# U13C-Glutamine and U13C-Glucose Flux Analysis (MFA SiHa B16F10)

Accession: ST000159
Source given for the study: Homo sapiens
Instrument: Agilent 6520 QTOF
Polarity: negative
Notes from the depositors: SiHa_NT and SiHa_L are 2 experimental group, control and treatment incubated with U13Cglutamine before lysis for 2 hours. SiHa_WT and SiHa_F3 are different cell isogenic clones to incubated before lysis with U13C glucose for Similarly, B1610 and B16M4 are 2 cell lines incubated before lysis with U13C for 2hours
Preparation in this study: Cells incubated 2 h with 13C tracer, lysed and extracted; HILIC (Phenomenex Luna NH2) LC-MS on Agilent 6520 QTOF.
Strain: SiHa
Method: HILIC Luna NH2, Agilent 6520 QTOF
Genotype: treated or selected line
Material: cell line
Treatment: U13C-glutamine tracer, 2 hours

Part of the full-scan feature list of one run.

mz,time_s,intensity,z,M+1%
414.878,986,1.2e3,-,-
118.945,987,2.4e3,-,-
983.002,987,1.3e3,-,-
374.866,987,1.2e3,-,-
350.898,987,1.2e3,-,-
439.880,987,1.1e3,-,-
283.266,987,1.1e3,-,-
356.995,988,1.9e3,-,-
236.913,988,1.6e3,-,-
265.148,988,1.5e3,-,-
308.882,988,1.4e3,-,-
291.022,988,1.4e3,-,-
330.999,988,1.2e3,-,-
408.871,988,1.0e3,-,-
426.885,989,1.4e3,-,-
305.052,989,1.3e3,-,-
384.979,989,1.2e3,-,-
290.873,990,2.9e3,-,-
330.890,990,2.6e3,-,-
186.975,990,1.7e3,-,-
216.915,990,1.3e3,-,-
371.867,990,1.1e3,-,-
253.916,990,1.1e3,-,-
350.842,991,2.6e3,-,-
287.955,991,2.1e3,-,-
257.927,991,1.6e3,-,-
216.919,991,1.4e3,-,-
365.932,991,1.1e3,-,-
155.062,991,1.0e3,-,-
390.840,991,1.0e3,-,-
336.997,992,2.5e3,-,-
414.976,992,1.5e3,-,-
135.020,992,1.0e3,-,-
353.862,992,1.0e3,-,-
198.956,993,2.9e3,-,-
233.049,993,1.4e3,-,-
318.890,993,1.2e3,-,-
270.934,994,2.2e3,-,-
414.873,994,2.0e3,-,-
214.919,994,1.9e3,-,-
289.951,994,1.4e3,-,-
260.918,994,1.0e3,-,-
344.032,995,1.4e3,-,-
192.956,995,1.2e3,-,-
227.202,995,1.0e3,-,-
371.871,995,1.0e3,-,-
338.067,996,2.6e3,-,-
326.908,996,1.4e3,-,-
272.883,996,1.1e3,-,-
361.193,996,1.0e3,-,-
340.930,997,1.7e3,-,-
401.078,997,1.2e3,-,-
578.818,997,1.2e3,-,-
88.991,997,1.1e3,-,-
424.035,997,1.0e3,-,-
275.100,998,2.4e3,-,-
386.035,998,2.0e3,-,-
416.271,998,1.9e3,1,28
447.275,998,1.6e3,-,-
192.070,998,1.4e3,-,-
150.032,998,1.3e3,-,-
195.036,999,2.1e3,-,-
150.939,999,1.3e3,-,-
176.048,1000,2.6e3,-,-
200.988,1000,2.5e3,-,-
395.871,1000,1.8e3,-,-
212.912,1000,1.5e3,-,-
264.008,1000,1.4e3,-,-
449.287,1000,1.2e3,-,-
314.891,1000,1.1e3,-,-
344.033,1001,1.9e3,-,-
196.914,1001,1.7e3,-,-
459.307,1001,1.2e3,-,-
135.024,1001,1.0e3,-,-
134.974,1002,2.0e3,-,-
318.150,1002,1.3e3,-,-
405.158,1002,1.0e3,-,-
121.031,1003,2.9e3,-,-
165.021,1003,2.5e3,-,-
208.072,1005,1.9e3,-,-
430.836,1005,1.7e3,-,-
141.017,1006,2.3e3,-,-
254.961,1006,2.2e3,-,-
220.887,1006,1.2e3,-,-
176.931,1007,2.7e3,-,-
254.907,1007,2.2e3,-,-
272.885,1007,1.6e3,-,-
236.876,1007,1.5e3,-,-
247.053,1007,1.5e3,-,-
196.994,1008,1.6e3,-,-
289.059,1008,1.4e3,-,-
146.036,1008,1.2e3,-,-
463.274,1008,1.1e3,-,-
234.874,1009,2.6e3,-,-
237.874,1009,2.5e3,-,-
239.872,1009,1.7e3,-,-
316.856,1009,1.4e3,-,-
261.127,1009,1.0e3,-,-
238.874,1010,2.7e3,-,-
233.047,1010,2.1e3,-,-
186.976,1010,1.8e3,-,-
242.873,1010,1.6e3,-,-
259.922,1010,1.6e3,-,-
212.915,1010,1.4e3,-,-
358.882,1010,1.3e3,-,-
330.901,1010,1.2e3,-,-
196.932,1010,1.1e3,-,-
364.890,1011,1.6e3,-,-
236.025,1012,2.9e3,-,-
237.871,1012,2.5e3,-,-
162.894,1012,1.3e3,-,-
214.914,1013,2.3e3,-,-
285.048,1013,1.6e3,-,-
249.022,1013,1.3e3,-,-
588.075,1014,2.0e3,-,-
354.858,1014,1.2e3,-,-
98.954,1015,2.1e3,-,-
461.291,1015,1.2e3,-,-
137.025,1016,9.9e2,-,-
312.989,1017,1.8e3,-,-
257.924,1017,1.7e3,-,-
176.985,1018,2.4e3,-,-
587.307,1018,2.3e3,-,-
432.264,1018,1.4e3,-,-
573.296,1018,1.3e3,1,47
559.279,1019,1.2e3,-,-
371.018,1019,1.2e3,-,-
146.033,1019,1.1e3,-,-
193.056,1020,1.5e3,-,-
473.285,1020,1.1e3,-,-
404.229,1020,1.1e3,-,-
514.947,1021,1.7e3,-,-
430.837,1021,1.5e3,-,-
143.047,1021,1.3e3,-,-
687.056,1021,1.3e3,-,-
238.879,1021,1.2e3,-,-
531.253,1021,1.1e3,-,-
316.062,1021,1.1e3,-,-
195.936,1021,1.0e3,-,-
671.082,1022,3.0e3,1,35
655.109,1022,2.3e3,1,35
285.099,1022,1.9e3,-,-
128.036,1022,1.5e3,-,-
693.065,1022,1.4e3,-,-
260.918,1022,1.2e3,-,-
709.037,1022,1.2e3,1,46
264.009,1023,2.1e3,-,-
991.687,1023,1.8e3,-,-
604.072,1023,1.6e3,-,-
307.578,1023,1.3e3,-,-
311.094,1024,2.8e3,-,-
338.050,1024,2.5e3,-,-
573.290,1024,1.2e3,-,-
256.957,1024,1.1e3,-,-
991.492,1025,1.6e3,-,-
991.292,1025,1.6e3,-,-
288.916,1025,1.4e3,-,-
477.839,1025,1.1e3,-,-
340.984,1025,1.0e3,-,-
578.816,1026,1.9e3,-,-
233.045,1026,1.7e3,-,-
265.150,1026,1.4e3,-,-
991.893,1026,1.1e3,-,-
806.990,1027,1.5e3,-,-
265.148,1027,1.4e3,-,-
517.850,1027,9.9e2,-,-
254.956,1028,2.1e3,-,-
312.982,1028,2.1e3,-,-
316.870,1028,1.3e3,-,-
353.858,1028,1.2e3,-,-
439.876,1028,1.2e3,-,-
369.005,1028,1.1e3,-,-
394.841,1029,1.7e3,-,-
295.886,1029,1.6e3,-,-
372.018,1029,1.4e3,-,-
196.924,1030,2.3e3,-,-
296.881,1030,2.1e3,-,-
416.866,1030,2.0e3,-,-
198.917,1030,1.4e3,-,-
260.914,1030,1.3e3,-,-
330.990,1030,1.3e3,-,-
356.996,1030,1.1e3,-,-
354.854,1031,2.5e3,-,-
392.853,1031,1.9e3,-,-
371.869,1031,1.4e3,-,-
478.828,1031,1.0e3,-,-
399.858,1031,1.0e3,-,-
458.830,1031,1.0e3,-,-
78.961,1032,2.3e3,-,-
96.971,1032,1.8e3,-,-
643.115,1032,1.7e3,1,38
486.860,1032,1.7e3,1,27
339.894,1032,1.4e3,-,-
410.813,1032,1.3e3,-,-
290.881,1032,1.2e3,-,-
291.033,1033,2.9e3,-,-
216.924,1033,2.3e3,-,-
432.826,1033,2.3e3,1,31
332.874,1033,1.6e3,-,-
477.834,1033,1.2e3,-,-
